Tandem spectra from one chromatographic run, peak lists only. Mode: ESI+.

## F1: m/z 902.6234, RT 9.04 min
- 101.0926,5
- 156.0944,3
- 679.4521,4
- 795.5559,4
- 899.5690,4
- 899.6753,5
- 900.2646,4
- 900.6538,6
- 900.7152,6
- 902.6260,100

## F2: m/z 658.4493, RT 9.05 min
- 87.0455,9
- 99.0780,11
- 195.1514,10
- 267.1762,13
- 404.2526,8
- 447.2928,10
- 505.3306,9
- 655.5222,13
- 655.9435,14
- 658.4426,100

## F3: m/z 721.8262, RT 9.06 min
- 99.0782,10
- 108.0843,15
- 175.1301,14
- 251.1685,10
- 368.3288,13
- 621.4125,10
- 719.5016,23
- 719.5951,10
- 719.9376,10
- 721.8182,100

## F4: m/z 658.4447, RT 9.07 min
- 117.0919,6
- 175.1342,6
- 244.1675,5
- 389.2534,9
- 403.2507,5
- 563.3745,5
- 643.4780,5
- 655.4852,6
- 656.4587,5
- 658.4424,100

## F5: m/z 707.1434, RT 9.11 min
- 117.0927,26
- 163.1114,20
- 282.2755,16
- 645.4547,16
- 703.2221,18
- 703.4850,19
- 704.4717,33
- 705.5095,19
- 705.5513,17
- 707.1417,100

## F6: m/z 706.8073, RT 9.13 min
- 101.0959,23
- 108.0861,17
- 175.1352,18
- 233.1759,32
- 298.8815,13
- 703.5106,25
- 703.7238,13
- 704.5001,29
- 704.5776,16
- 706.8149,100

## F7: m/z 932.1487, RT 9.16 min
- 255.1893,11
- 302.2128,8
- 563.3828,12
- 927.6773,8
- 929.1724,17
- 929.6624,20
- 929.7858,11
- 929.9705,17
- 930.6299,17
- 932.1513,100

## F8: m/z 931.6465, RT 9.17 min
- 99.0781,4
- 305.9789,7
- 360.2476,3
- 362.1744,3
- 629.3724,3
- 927.6652,4
- 928.6284,3
- 929.1849,3
- 929.6800,9
- 931.6467,100

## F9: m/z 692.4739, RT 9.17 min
- 117.0906,16
- 162.1323,9
- 259.1601,9
- 268.1683,9
- 331.2456,11
- 657.4381,13
- 689.5053,21
- 689.5519,15
- 690.9639,24
- 692.4683,100

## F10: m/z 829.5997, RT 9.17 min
- 264.1815,5
- 353.2446,5
- 825.6594,9
- 826.4979,5
- 826.6173,5
- 826.9021,6
- 827.5281,6
- 827.5787,7
- 827.6315,8
- 829.6058,100

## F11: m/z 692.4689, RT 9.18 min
- 108.0868,14
- 175.1334,14
- 186.1248,10
- 281.1931,11
- 447.3024,13
- 657.4431,12
- 688.9439,12
- 689.5270,11
- 690.5627,9
- 692.4637,100

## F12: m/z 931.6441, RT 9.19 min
- 117.0914,5
- 184.8948,4
- 284.7101,4
- 851.5714,5
- 927.6498,6
- 928.6445,8
- 928.7134,4
- 929.6515,6
- 929.6894,6
- 931.6461,100

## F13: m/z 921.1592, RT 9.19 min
- 117.0919,62
- 244.1656,58
- 273.1867,100
- 331.2161,95
- 389.2645,81
- 447.2960,54
- 546.3690,75
- 621.4211,57
- 679.4538,66
- 789.9899,91

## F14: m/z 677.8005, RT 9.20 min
- 108.0828,25
- 115.0738,15
- 195.8038,16
- 215.1495,17
- 621.4111,15
- 674.4706,13
- 675.3794,27
- 675.5091,21
- 675.8220,13
- 677.7937,100

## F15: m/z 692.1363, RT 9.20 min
- 89.0540,7
- 157.1229,7
- 233.1721,6
- 283.2595,6
- 397.3614,7
- 460.2216,7
- 689.4828,11
- 689.5281,13
- 690.4780,10
- 692.1330,100

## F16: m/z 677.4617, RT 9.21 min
- 117.0893,9
- 166.1283,8
- 215.1452,11
- 233.1739,14
- 273.1904,9
- 674.5247,7
- 675.3884,13
- 675.4730,12
- 675.5917,12
- 677.4646,100

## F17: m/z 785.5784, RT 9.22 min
- 117.0882,8
- 137.1053,9
- 166.1296,7
- 175.1383,7
- 184.0827,10
- 781.5759,8
- 781.6155,7
- 783.5493,8
- 783.8824,6
- 785.5793,100

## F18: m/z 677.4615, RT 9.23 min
- 99.0778,10
- 117.0885,10
- 227.2032,7
- 371.2468,7
- 452.9881,9
- 659.5001,7
- 673.9722,9
- 675.4694,14
- 675.5225,19
- 677.4595,100

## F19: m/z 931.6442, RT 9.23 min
- 157.1239,5
- 164.9106,5
- 206.1425,5
- 338.7645,5
- 680.4421,5
- 871.2025,5
- 929.1597,13
- 929.6689,20
- 929.9559,6
- 931.6467,100

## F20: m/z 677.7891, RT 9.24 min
- 103.0737,6
- 108.0838,13
- 117.0902,8
- 175.1344,6
- 674.4517,11
- 675.4714,13
- 675.5135,15
- 675.5607,6
- 675.6157,7
- 677.7915,100

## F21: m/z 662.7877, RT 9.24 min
- 137.1061,26
- 166.1207,38
- 195.8056,37
- 396.7632,22
- 403.2457,22
- 641.4269,23
- 659.4611,45
- 660.4369,33
- 660.5195,43
- 662.7781,100

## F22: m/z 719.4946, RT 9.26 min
- 158.1122,18
- 166.1258,15
- 233.1662,18
- 343.2394,15
- 353.2637,21
- 417.2112,17
- 716.8053,15
- 717.0153,16
- 717.5283,42
- 719.4911,100

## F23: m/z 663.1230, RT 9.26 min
- 117.0891,22
- 166.1266,18
- 233.1611,12
- 255.1906,14
- 403.2449,12
- 660.5319,17
- 660.9738,12
- 661.4682,29
- 661.5140,19
- 663.1180,100

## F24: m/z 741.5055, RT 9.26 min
- 117.0916,13
- 175.1334,14
- 283.2604,10
- 485.2836,11
- 737.5492,10
- 738.8304,11
- 739.0103,13
- 739.0479,13
- 739.5612,21
- 741.5026,100

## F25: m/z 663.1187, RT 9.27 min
- 99.0798,16
- 108.0843,10
- 175.1314,10
- 233.1772,10
- 447.2875,10
- 563.3729,9
- 659.4758,8
- 660.5015,8
- 661.4742,16
- 663.1167,100

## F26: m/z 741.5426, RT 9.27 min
- 117.0939,51
- 453.3162,32
- 563.3699,34
- 737.4846,32
- 738.3646,34
- 738.6361,43
- 739.3039,42
- 739.5761,100
- 739.8435,35
- 740.0134,39

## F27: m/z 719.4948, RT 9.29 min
- 166.1268,12
- 175.1319,12
- 238.8122,10
- 287.1854,10
- 338.0978,10
- 390.2806,10
- 429.2830,10
- 717.5246,36
- 717.6624,10
- 719.4909,100

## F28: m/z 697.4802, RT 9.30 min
- 175.1322,11
- 253.2003,11
- 283.1745,13
- 417.2856,13
- 598.3868,11
- 637.4144,10
- 695.0086,18
- 695.4802,33
- 695.5908,14
- 697.4766,100

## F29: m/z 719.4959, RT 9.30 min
- 99.0798,16
- 233.1680,12
- 283.2588,21
- 343.2074,13
- 353.2680,16
- 380.2509,13
- 716.5292,13
- 716.5886,19
- 717.5057,28
- 719.4941,100

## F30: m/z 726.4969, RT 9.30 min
- 233.1741,8
- 283.2638,8
- 683.4229,12
- 685.4349,8
- 723.4798,8
- 723.5293,15
- 723.6066,8
- 724.4739,13
- 724.5219,9
- 726.4914,100

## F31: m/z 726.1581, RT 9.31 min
- 99.0754,9
- 108.0840,12
- 115.0734,10
- 295.1082,10
- 642.9424,9
- 723.4810,9
- 724.4883,11
- 724.5325,9
- 724.6041,12
- 726.1605,100

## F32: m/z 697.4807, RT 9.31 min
- 175.1330,12
- 283.2558,10
- 679.4586,8
- 694.4266,8
- 694.4919,10
- 695.0058,13
- 695.2194,11
- 695.4621,10
- 695.5222,11
- 697.4789,100

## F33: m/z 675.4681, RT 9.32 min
- 157.1211,20
- 209.0756,17
- 407.3819,14
- 618.4609,15
- 661.1258,14
- 672.4564,26
- 672.9837,21
- 673.4847,67
- 673.5583,28
- 675.4652,100

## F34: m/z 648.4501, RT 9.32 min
- 87.0417,100
- 115.0735,95
- 117.0892,97
- 137.1060,75
- 215.1411,75
- 223.1309,57
- 286.8643,79
- 445.2788,61
- 645.4631,55
- 646.4689,72

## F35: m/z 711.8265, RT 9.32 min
- 99.0750,78
- 137.1309,80
- 175.1338,78
- 232.1342,100
- 399.2073,69
- 467.3099,76
- 667.4434,65
- 692.1608,69
- 708.4969,95
- 709.4576,87

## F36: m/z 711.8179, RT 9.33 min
- 115.0723,11
- 137.1051,11
- 166.1272,9
- 215.1426,11
- 235.1603,12
- 273.1857,9
- 405.7120,9
- 709.4622,14
- 709.5456,19
- 711.8167,100

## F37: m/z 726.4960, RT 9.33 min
- 215.1512,15
- 290.1287,13
- 389.2506,13
- 447.2815,22
- 685.4439,17
- 722.5322,12
- 723.4760,16
- 723.5862,13
- 724.5291,16
- 726.4930,100

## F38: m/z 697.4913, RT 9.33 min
- 196.1361,23
- 215.1505,46
- 217.1733,25
- 380.2685,33
- 525.3438,32
- 637.4229,26
- 678.6372,24
- 694.9670,27
- 694.9938,32
- 695.4913,100

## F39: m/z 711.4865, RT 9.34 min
- 117.0903,13
- 166.1280,11
- 175.1315,16
- 283.2656,12
- 288.1979,11
- 709.4681,15
- 709.5452,29
- 709.5833,23
- 709.8265,22
- 711.4789,100

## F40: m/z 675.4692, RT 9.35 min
- 102.0595,12
- 116.0713,13
- 219.1806,12
- 383.2317,13
- 389.2357,14
- 438.2877,14
- 605.3908,19
- 672.5264,14
- 673.5017,29
- 675.4686,100

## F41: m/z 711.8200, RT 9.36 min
- 175.1345,13
- 197.0797,9
- 447.2808,9
- 708.4940,10
- 708.9669,10
- 709.4562,16
- 709.5259,12
- 709.8358,9
- 710.2084,10
- 711.8179,100

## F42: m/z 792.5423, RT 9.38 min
- 115.0735,12
- 137.1059,16
- 247.8418,11
- 465.3248,11
- 737.5042,12
- 788.6141,11
- 789.5477,22
- 789.8639,37
- 790.8669,13
- 792.5397,100

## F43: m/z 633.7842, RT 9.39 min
- 81.0297,16
- 175.1353,20
- 233.1731,19
- 264.1779,15
- 427.3062,26
- 621.4103,15
- 631.3492,28
- 631.4369,100
- 631.5066,19
- 631.9351,36

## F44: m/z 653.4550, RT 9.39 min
- 264.2694,13
- 279.0608,14
- 283.2644,16
- 373.2527,19
- 650.4197,22
- 650.4678,20
- 650.9779,25
- 651.4553,26
- 651.5312,16
- 653.4528,100

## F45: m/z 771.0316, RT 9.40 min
- 262.2530,27
- 283.2672,14
- 590.5583,10
- 752.6309,9
- 753.6169,10
- 768.0403,13
- 768.5429,19
- 768.6327,11
- 769.0417,9
- 771.0232,100

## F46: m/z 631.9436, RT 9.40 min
- 81.0288,22
- 108.0847,49
- 175.1353,44
- 186.1177,26
- 195.8059,28
- 204.1445,25
- 317.1755,31
- 629.4417,29
- 629.4758,23
- 631.9355,100

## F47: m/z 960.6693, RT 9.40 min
- 435.3546,5
- 621.4829,6
- 764.7394,5
- 792.5930,5
- 795.5070,6
- 815.5603,5
- 837.5686,5
- 958.1901,15
- 958.6833,14
- 960.6675,100

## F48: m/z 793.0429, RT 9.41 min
- 186.1266,38
- 247.8286,26
- 789.5219,38
- 789.5778,27
- 789.8596,90
- 790.0644,43
- 790.1981,58
- 790.5300,47
- 790.5760,47
- 793.0484,100

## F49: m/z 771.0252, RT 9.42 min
- 262.2529,46
- 283.2664,28
- 590.5339,17
- 752.6023,18
- 753.6075,17
- 767.7829,17
- 768.0351,18
- 768.5493,26
- 769.0588,18
- 771.0317,100

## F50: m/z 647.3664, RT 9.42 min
- 108.0867,12
- 117.0910,20
- 157.1241,12
- 175.1364,14
- 267.1817,13
- 644.4420,20
- 644.6813,15
- 645.4409,20
- 645.5131,17
- 647.3661,100

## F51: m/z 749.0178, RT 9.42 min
- 206.1398,12
- 233.1730,12
- 283.2647,19
- 697.4744,11
- 745.5048,42
- 745.8279,14
- 746.1630,13
- 746.5247,23
- 747.0452,21
- 749.0147,100

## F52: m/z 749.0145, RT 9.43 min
- 277.8418,12
- 360.2477,13
- 745.5010,47
- 745.5939,12
- 745.8359,60
- 746.0390,32
- 746.1689,34
- 746.5322,32
- 747.0391,17
- 749.0156,100

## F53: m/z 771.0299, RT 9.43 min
- 262.2560,45
- 283.2573,14
- 511.3205,14
- 590.5503,22
- 648.4127,14
- 767.5565,20
- 767.7703,16
- 768.0388,18
- 768.5562,27
- 771.0276,100

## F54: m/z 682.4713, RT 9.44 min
- 99.0786,10
- 175.1342,14
- 195.1470,9
- 224.1663,13
- 283.2606,8
- 513.2547,8
- 625.3862,19
- 679.5355,9
- 680.5012,14
- 682.4693,100

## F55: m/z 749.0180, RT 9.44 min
- 283.2639,34
- 425.1975,8
- 607.3915,9
- 745.5038,19
- 745.8289,21
- 746.0327,11
- 746.1647,17
- 746.5175,16
- 746.8410,8
- 749.0097,100

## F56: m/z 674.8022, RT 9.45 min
- 108.0823,60
- 117.0883,72
- 426.9860,61
- 438.2873,100
- 466.3127,75
- 525.3560,60
- 671.5011,82
- 672.4386,91
- 672.4791,79
- 672.9935,93

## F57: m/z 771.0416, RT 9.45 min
- 117.0890,13
- 219.7977,11
- 262.2648,13
- 263.2633,10
- 767.4671,11
- 767.8135,13
- 768.0457,11
- 768.5439,18
- 769.0524,14
- 771.0323,100

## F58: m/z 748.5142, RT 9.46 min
- 97.0649,6
- 117.0892,7
- 233.1767,8
- 745.1611,7
- 745.5096,25
- 745.8414,34
- 746.0281,14
- 746.1792,18
- 746.5235,20
- 748.5140,100

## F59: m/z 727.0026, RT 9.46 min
- 233.1731,5
- 283.2672,15
- 284.2652,6
- 685.4286,6
- 723.5443,5
- 724.0210,13
- 724.5107,10
- 725.0472,8
- 725.4827,10
- 727.0034,100

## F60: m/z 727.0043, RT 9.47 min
- 283.2628,16
- 375.2509,5
- 685.4288,6
- 723.5051,6
- 723.5666,5
- 724.0233,19
- 724.5281,29
- 724.8186,5
- 725.0192,9
- 727.0001,100

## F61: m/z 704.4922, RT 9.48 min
- 115.0691,8
- 233.1808,6
- 238.1661,7
- 380.2524,9
- 503.3402,7
- 563.3835,5
- 701.9754,7
- 702.0119,6
- 702.5075,22
- 704.4863,100

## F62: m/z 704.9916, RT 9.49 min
- 115.0730,7
- 233.0793,7
- 283.2672,7
- 461.3800,5
- 701.7998,8
- 702.5159,12
- 703.0007,6
- 703.2335,7
- 703.4182,6
- 704.9860,100

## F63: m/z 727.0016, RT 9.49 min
- 283.2650,11
- 324.7101,8
- 469.2936,16
- 681.4454,10
- 723.9854,15
- 724.0215,10
- 724.0626,10
- 724.5191,24
- 725.0267,10
- 727.0014,100

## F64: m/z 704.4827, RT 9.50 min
- 117.0905,5
- 240.9741,4
- 283.2663,12
- 682.1382,6
- 682.7915,5
- 701.5389,8
- 701.5842,6
- 702.0141,22
- 702.5117,19
- 704.4885,100

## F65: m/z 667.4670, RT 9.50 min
- 87.0426,39
- 101.0977,49
- 108.0844,61
- 166.1238,100
- 175.1326,44
- 208.1548,47
- 239.0978,37
- 385.2374,61
- 420.2881,38
- 665.5146,44

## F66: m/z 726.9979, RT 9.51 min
- 99.0800,6
- 233.1771,9
- 473.2926,6
- 685.4415,8
- 686.4341,6
- 724.0469,7
- 724.4901,8
- 724.5406,7
- 725.0323,11
- 727.0034,100

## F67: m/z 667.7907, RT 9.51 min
- 117.0910,22
- 196.1403,12
- 215.1454,16
- 283.2631,16
- 301.2094,12
- 389.2506,13
- 665.4193,17
- 665.9690,30
- 666.1921,17
- 667.7895,100

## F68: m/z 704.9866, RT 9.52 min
- 81.0306,3
- 134.0863,4
- 283.2656,4
- 284.2690,5
- 701.1374,5
- 701.4806,4
- 702.0068,11
- 702.5048,10
- 703.0120,5
- 704.9873,100

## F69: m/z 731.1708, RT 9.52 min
- 159.1133,12
- 337.2290,12
- 339.1780,13
- 727.0047,27
- 727.5062,40
- 728.9921,27
- 729.3265,13
- 729.5217,14
- 729.5732,16
- 731.1620,100

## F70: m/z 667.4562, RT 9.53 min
- 99.0778,10
- 108.0856,13
- 157.1021,9
- 166.1274,9
- 215.1592,11
- 233.1762,14
- 665.4407,11
- 665.4816,9
- 665.9496,22
- 667.4552,100

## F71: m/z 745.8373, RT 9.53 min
- 209.0879,13
- 373.2169,15
- 503.8471,14
- 574.4564,14
- 581.3030,13
- 671.9154,15
- 682.1173,13
- 743.5047,20
- 744.1610,20
- 745.8333,100

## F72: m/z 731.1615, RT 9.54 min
- 99.0786,16
- 704.4752,15
- 704.9941,11
- 727.5060,20
- 727.5650,13
- 728.0057,9
- 728.4969,22
- 729.5189,19
- 729.5876,16
- 731.1630,100

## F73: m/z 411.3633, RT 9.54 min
- 81.0676,8
- 131.0816,6
- 158.0418,6
- 161.0970,10
- 185.1335,7
- 233.2350,5
- 359.1886,6
- 387.0220,5
- 409.3053,7
- 411.3641,100

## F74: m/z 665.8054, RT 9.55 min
- 117.0884,100
- 253.1825,61
- 273.1859,97
- 313.2028,95
- 593.2157,66
- 662.3850,64
- 662.4640,62
- 663.4142,77
- 663.4635,97
- 664.1281,98

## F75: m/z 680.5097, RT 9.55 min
- 172.1048,20
- 228.8226,18
- 283.2658,21
- 286.8560,26
- 540.2241,20
- 677.4472,25
- 677.4860,34
- 678.4871,31
- 678.6999,15
- 680.5059,100

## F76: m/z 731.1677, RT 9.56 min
- 233.1731,11
- 234.1741,7
- 368.1974,10
- 727.4962,15
- 728.0067,9
- 728.5099,13
- 729.1656,8
- 729.5201,9
- 729.5612,10
- 731.1628,100

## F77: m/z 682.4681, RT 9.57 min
- 235.1587,2
- 283.2549,5
- 403.2442,2
- 679.9980,7
- 680.1759,2
- 680.4532,6
- 680.5125,11
- 680.8438,2
- 680.9594,4
- 682.4714,100

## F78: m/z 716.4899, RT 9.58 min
- 108.0840,15
- 204.1551,20
- 244.1694,14
- 660.4545,15
- 713.5396,23
- 713.9864,17
- 714.5236,19
- 714.5745,15
- 714.8318,13
- 716.4860,100

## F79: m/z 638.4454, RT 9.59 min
- 183.1216,5
- 188.1444,4
- 226.1641,6
- 233.1745,6
- 283.2674,14
- 304.1788,4
- 395.1558,5
- 635.9579,8
- 636.4600,7
- 638.4460,100

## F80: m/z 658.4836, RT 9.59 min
- 117.0917,65
- 283.2658,72
- 302.7160,79
- 380.2451,49
- 409.2655,100
- 438.2912,64
- 447.2954,54
- 563.3710,78
- 603.4047,47
- 656.9756,64

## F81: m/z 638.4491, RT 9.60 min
- 179.1261,3
- 195.8038,3
- 233.1773,3
- 239.2328,3
- 283.2650,12
- 284.2673,3
- 635.4079,7
- 635.9652,8
- 636.4676,14
- 638.4478,100

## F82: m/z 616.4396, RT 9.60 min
- 245.9357,45
- 254.9280,34
- 287.9446,46
- 289.9436,35
- 393.9710,57
- 413.9769,45
- 475.9938,59
- 477.9952,37
- 540.0042,100
- 558.0186,33

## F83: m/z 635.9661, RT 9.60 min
- 108.0900,27
- 120.0855,36
- 283.2676,39
- 350.7156,27
- 632.3571,40
- 633.4195,100
- 633.5665,36
- 633.6740,51
- 634.4456,39
- 635.9724,65

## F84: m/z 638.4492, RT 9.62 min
- 283.2642,7
- 569.3975,2
- 570.3857,3
- 635.4165,5
- 635.5167,2
- 635.9618,3
- 636.4277,2
- 636.4701,6
- 636.5220,2
- 638.4487,100

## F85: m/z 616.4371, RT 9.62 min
- 245.9403,20
- 274.9341,15
- 285.9535,19
- 290.9278,20
- 309.9509,15
- 413.9771,19
- 455.9859,16
- 540.0046,40
- 558.0071,14
- 616.4338,100

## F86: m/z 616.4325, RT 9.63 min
- 229.9209,30
- 245.9380,38
- 269.9389,27
- 331.9554,45
- 393.9666,40
- 455.9809,25
- 475.9940,37
- 540.0060,57
- 558.0115,28
- 616.4324,100

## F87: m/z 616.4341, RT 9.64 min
- 227.9265,7
- 243.9440,8
- 245.9377,7
- 246.9229,9
- 331.9522,7
- 393.9710,11
- 475.9921,8
- 540.0009,18
- 614.4756,7
- 616.4339,100

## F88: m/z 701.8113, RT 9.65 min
- 101.0944,7
- 115.0709,6
- 215.1624,6
- 313.1760,6
- 330.2121,6
- 467.2994,7
- 496.3405,7
- 671.6977,7
- 699.2279,6
- 701.8061,100

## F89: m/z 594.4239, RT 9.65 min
- 95.0840,8
- 172.1048,10
- 295.1276,11
- 313.2932,10
- 341.9512,8
- 390.9550,8
- 591.3991,15
- 592.3875,9
- 592.4420,9
- 594.4204,100

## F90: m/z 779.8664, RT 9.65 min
- 117.0890,15
- 124.0585,11
- 214.1701,11
- 233.1900,13
- 375.9412,11
- 505.3277,16
- 776.5296,15
- 777.5623,24
- 778.0447,13
- 779.8575,100

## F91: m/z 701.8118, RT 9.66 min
- 195.1604,9
- 273.1893,14
- 305.8674,6
- 466.2822,6
- 487.3313,6
- 616.4351,10
- 698.7094,7
- 698.8237,7
- 699.5034,9
- 701.8138,100

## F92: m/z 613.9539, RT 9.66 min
- 227.1790,47
- 279.0956,48
- 286.8492,44
- 594.6860,47
- 595.0258,45
- 597.3281,45
- 610.9464,62
- 611.4126,62
- 611.5887,47
- 613.9582,100

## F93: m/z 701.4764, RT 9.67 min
- 99.0774,9
- 117.0871,8
- 192.0709,7
- 244.1648,11
- 273.1893,10
- 533.2621,9
- 594.9218,8
- 638.9434,8
- 699.5794,8
- 701.4783,100

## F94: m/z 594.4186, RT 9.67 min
- 87.0415,4
- 283.2668,5
- 303.1156,4
- 310.3172,10
- 540.3035,4
- 572.8599,4
- 591.4130,11
- 592.3920,9
- 592.4448,10
- 594.4220,100

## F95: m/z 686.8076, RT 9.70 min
- 117.0852,16
- 253.1059,22
- 282.2811,16
- 315.2053,17
- 403.2512,15
- 662.7643,21
- 668.4640,18
- 669.9532,15
- 683.5297,24
- 686.8011,100

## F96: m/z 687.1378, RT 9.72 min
- 403.2495,22
- 543.8178,10
- 623.4120,10
- 660.4322,12
- 684.5427,12
- 684.9666,10
- 685.1244,16
- 685.4285,36
- 685.5643,18
- 687.1366,100

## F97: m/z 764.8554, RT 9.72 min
- 137.1055,7
- 235.1687,7
- 255.1196,10
- 351.2249,10
- 397.2988,9
- 761.5541,11
- 762.0059,12
- 762.5464,10
- 763.1884,12
- 764.8495,100

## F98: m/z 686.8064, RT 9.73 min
- 108.0835,13
- 117.0915,14
- 325.2187,10
- 367.1552,13
- 496.3306,11
- 631.3531,11
- 633.6635,11
- 683.4885,14
- 684.2208,13
- 686.8063,100

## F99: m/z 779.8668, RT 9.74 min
- 175.1353,10
- 196.1376,10
- 345.2270,14
- 677.7524,11
- 774.1896,10
- 776.5697,9
- 777.5364,23
- 777.8687,12
- 778.0278,28
- 779.8590,100

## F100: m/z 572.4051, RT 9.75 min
- 101.0744,10
- 137.0572,8
- 223.9795,8
- 235.0959,8
- 263.1179,10
- 283.2599,8
- 569.1324,8
- 569.3888,10
- 569.4575,10
- 572.4077,100
